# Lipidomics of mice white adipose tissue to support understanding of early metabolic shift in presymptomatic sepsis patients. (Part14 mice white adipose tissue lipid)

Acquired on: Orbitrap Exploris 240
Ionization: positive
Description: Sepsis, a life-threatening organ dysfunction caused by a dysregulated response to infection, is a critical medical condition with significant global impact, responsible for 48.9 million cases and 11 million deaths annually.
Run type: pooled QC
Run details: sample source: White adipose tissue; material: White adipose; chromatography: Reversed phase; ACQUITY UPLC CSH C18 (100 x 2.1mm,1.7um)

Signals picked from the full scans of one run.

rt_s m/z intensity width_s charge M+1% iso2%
181 746.596 1.7e6 3 - - -
181 312.362 1.3e6 3 - - -
181 411.243 8.9e5 5 - - -
182 443.268 2.6e6 3 - - -
182 579.105 2.5e6 5 1 51 29
182 515.329 1.8e6 4 - - -
182 588.418 1.5e6 5 1 44 -
182 443.163 5.7e5 3 - - -
183 214.918 2.9e6 4 - - -
183 597.117 1.8e6 5 - - -
183 704.191 1.7e6 5 1 60 53
183 232.928 1.4e6 3 - - -
183 255.944 1.4e6 3 - - -
183 506.191 1.3e6 3 - - -
183 469.232 1.1e6 3 - - -
183 618.140 1.0e6 4 - - -
183 425.152 8.4e5 3 - - -
183 210.110 7.2e5 5 - - -
183 840.158 6.8e5 3 - - -
183 466.179 6.4e5 3 - - -
183 702.374 6.4e5 3 - - -
183 778.397 5.9e5 3 - - -
183 548.372 1.0e6 3 - - -
183 716.427 7.5e5 3 - - -
183 690.140 6.8e5 3 - - -
183 385.117 6.5e5 3 - - -
183 282.905 6.0e5 4 - - -
184 854.210 6.0e5 4 - - -
185 671.135 4.1e6 3 1 54 52
185 744.225 9.8e5 3 - - -
185 716.193 6.6e5 3 - - -
186 688.162 5.4e6 4 1 69 51
186 778.212 1.6e6 4 1 74 61
186 582.207 1.1e6 3 - - -
186 834.274 8.9e5 3 1 52 49
186 583.208 7.0e5 3 1 52 -
186 655.123 6.5e5 3 - - -
186 633.151 1.6e6 4 - - -
186 653.124 1.3e6 5 - - -
186 487.376 1.2e6 4 1 33 -
186 654.124 9.3e5 5 - - -
186 792.190 7.4e5 3 1 45 -
186 820.222 6.8e5 3 - - -
186 559.131 6.6e5 3 - - -
186 821.222 6.4e5 3 - - -
187 764.159 5.7e6 3 1 65 54
187 729.122 1.1e6 3 1 61 40
187 447.383 8.7e5 5 1 24 -
187 511.256 6.7e5 6 - - -
188 560.371 7.8e5 5 1 36 -
188 769.575 2.6e6 5 1 46 -
188 741.641 2.4e6 5 - - -
188 427.290 8.8e5 5 1 26 -
188 507.365 7.3e5 4 - - -
188 760.647 7.1e5 4 - - -
189 739.606 5.6e6 3 1 42 -
189 736.597 4.1e6 3 2 83 -
189 359.316 2.7e6 3 1 20 -
189 791.548 2.6e6 3 1 41 44
189 341.305 2.4e6 4 1 22 -
189 770.535 2.2e6 4 1 53 15
189 818.566 2.1e6 3 1 38 -
189 1121.866 1.8e6 3 1 60 19
189 741.093 1.5e6 3 - - -
189 397.272 1.3e6 4 1 28 -
189 741.584 1.2e6 4 1 51 -
189 1037.827 1.0e6 3 1 71 -
189 785.598 8.8e5 4 1 56 -
189 853.538 8.5e5 4 1 36 -
189 768.578 5.8e5 5 - - -
190 443.268 5.8e6 6 1 25 4
190 763.566 5.8e6 5 1 45 15
190 841.158 1.5e6 4 1 75 38
190 840.158 1.5e6 4 - - -
190 762.569 1.1e6 5 - - -
190 694.483 1.1e6 5 1 47 -
190 679.519 6.5e5 4 1 43 -
190 746.595 5.4e6 5 - - -
190 477.355 8.2e5 3 - - -
191 357.049 1.5e6 5 1 22 19
191 373.081 1.2e6 4 1 30 24
191 706.169 1.1e6 3 1 72 52
191 229.180 1.1e6 3 - - -
191 695.096 1.0e6 4 1 58 57
191 396.232 5.9e5 5 1 25 -
192 745.577 5.9e5 3 - - -
192 718.172 5.9e5 3 - - -
192 597.115 3.4e6 3 1 55 49
192 642.175 2.9e6 3 1 55 38
192 658.226 1.6e6 2 - - -
192 719.172 7.2e5 2 - - -
192 597.154 7.0e5 3 - - -
192 533.381 6.5e5 5 - - -
193 579.105 2.3e6 8 1 53 39
193 656.191 1.5e6 4 1 43 -
194 543.133 1.0e6 3 - - -
194 536.219 8.1e5 3 - - -
194 635.129 4.6e6 4 1 60 37
194 672.219 3.3e6 4 1 52 45
194 564.251 3.1e6 3 1 41 27
194 359.028 2.7e6 5 1 32 -
194 203.086 2.0e6 5 - - -
194 462.146 1.1e6 4 - - -
194 446.080 8.5e5 3 - - -
194 341.019 7.6e5 4 - - -
194 227.449 5.7e5 5 - - -
195 658.203 7.3e6 4 1 67 42
195 523.096 4.3e6 3 1 42 36
195 686.235 3.8e6 3 - - -
195 687.237 2.8e6 3 1 48 -
195 651.102 2.8e6 3 1 41 38
195 464.373 1.9e6 4 - - -
195 563.074 1.2e6 3 1 41 -
195 281.053 9.6e5 7 - - -
196 537.148 5.5e6 4 1 52 30
196 595.133 5.2e6 3 1 58 41
196 391.284 3.7e6 4 1 28 -
196 559.131 2.8e6 5 1 47 36
196 583.208 2.0e6 4 1 60 -
196 579.196 1.1e6 4 - - -
196 475.003 9.2e5 3 - - -
196 580.194 7.7e5 4 - - -
196 415.037 6.0e6 4 1 35 25
196 582.208 3.3e6 5 - - -
196 299.062 2.4e6 5 - - -
196 596.223 2.2e6 6 1 50 28
196 575.105 1.9e6 5 1 49 36
196 505.086 1.5e6 4 1 42 -
196 536.165 1.2e6 4 - - -
196 581.194 6.6e5 3 - - -
197 524.130 7.3e6 4 1 43 34
197 507.103 5.7e6 4 1 38 31
197 240.096 6.5e5 33 - - -
197 656.226 6.6e6 6 1 64 36
197 431.068 4.3e6 5 1 34 22
197 684.257 3.3e6 4 1 59 -
197 379.320 1.0e6 7 1 21 -
197 834.275 9.1e5 6 1 79 63
197 642.210 8.7e5 5 1 50 -
197 360.362 6.1e5 36 - - -
198 764.159 2.4e6 5 1 64 54
198 672.244 1.0e6 6 - - -
198 241.074 9.6e5 4 - - -
198 653.126 7.3e5 9 - - -
198 730.123 6.0e5 3 - - -
198 729.122 5.8e5 5 - - -
199 688.162 3.9e6 6 1 66 50
199 633.149 2.3e6 5 - - -
199 649.124 2.2e6 5 1 53 40
199 634.150 1.5e6 4 - - -
199 635.150 1.0e6 4 1 42 -
199 409.272 1.4e6 3 1 27 -
200 393.298 7.0e6 3 1 24 4
200 840.157 4.7e6 3 1 83 66
200 259.190 4.5e6 3 1 16 -
200 444.405 3.1e6 4 1 33 6
200 416.373 2.3e6 4 1 28 -
200 430.389 1.2e6 4 1 30 -
200 241.180 9.5e5 4 1 18 -
200 868.188 8.6e5 5 1 81 71
200 388.342 8.6e5 3 1 20 -
200 295.263 6.4e5 3 1 11 -
200 263.237 5.8e5 4 - - -
200 845.112 5.7e5 3 - - -
201 896.220 1.9e6 4 1 78 65
201 381.337 1.2e6 3 1 32 -
201 690.139 3.3e6 3 1 59 51
201 398.363 1.1e6 3 1 29 -
201 211.206 9.3e5 6 1 20 -
201 588.447 9.1e5 3 1 34 -
203 524.130 1.1e6 3 1 45 33
204 778.212 4.5e6 5 1 78 60
204 613.145 1.3e6 3 - - -
204 452.446 1.2e6 5 1 28 -
206 461.151 3.4e6 3 1 38 27
206 298.082 2.3e6 5 - - -
206 482.173 1.6e6 4 1 24 -
206 221.084 1.4e6 4 - - -
206 499.107 1.2e6 4 1 44 -
206 634.149 1.1e6 2 - - -
206 506.209 1.0e6 4 1 46 -
206 375.095 8.6e5 4 - - -
207 299.062 6.3e6 5 - - -
207 670.242 4.9e6 5 1 64 -
207 684.257 3.7e6 3 1 71 -
207 447.099 2.8e6 3 1 30 20
207 649.124 2.6e6 5 1 58 -
207 281.051 1.9e6 4 - - -
207 299.078 1.6e6 3 1 17 -
207 239.095 1.6e6 3 - - -
207 300.061 1.1e6 5 - - -
207 301.058 8.6e5 4 - - -
207 642.207 5.8e5 3 1 62 -
207 723.588 7.2e6 4 1 50 14
207 611.168 6.9e6 4 - - -
207 362.298 6.3e6 4 2 47 -
207 612.168 4.9e6 4 1 61 23
207 429.089 4.9e6 4 1 40 24
207 202.078 4.5e6 5 1 11 -
207 503.107 3.1e6 4 1 51 35
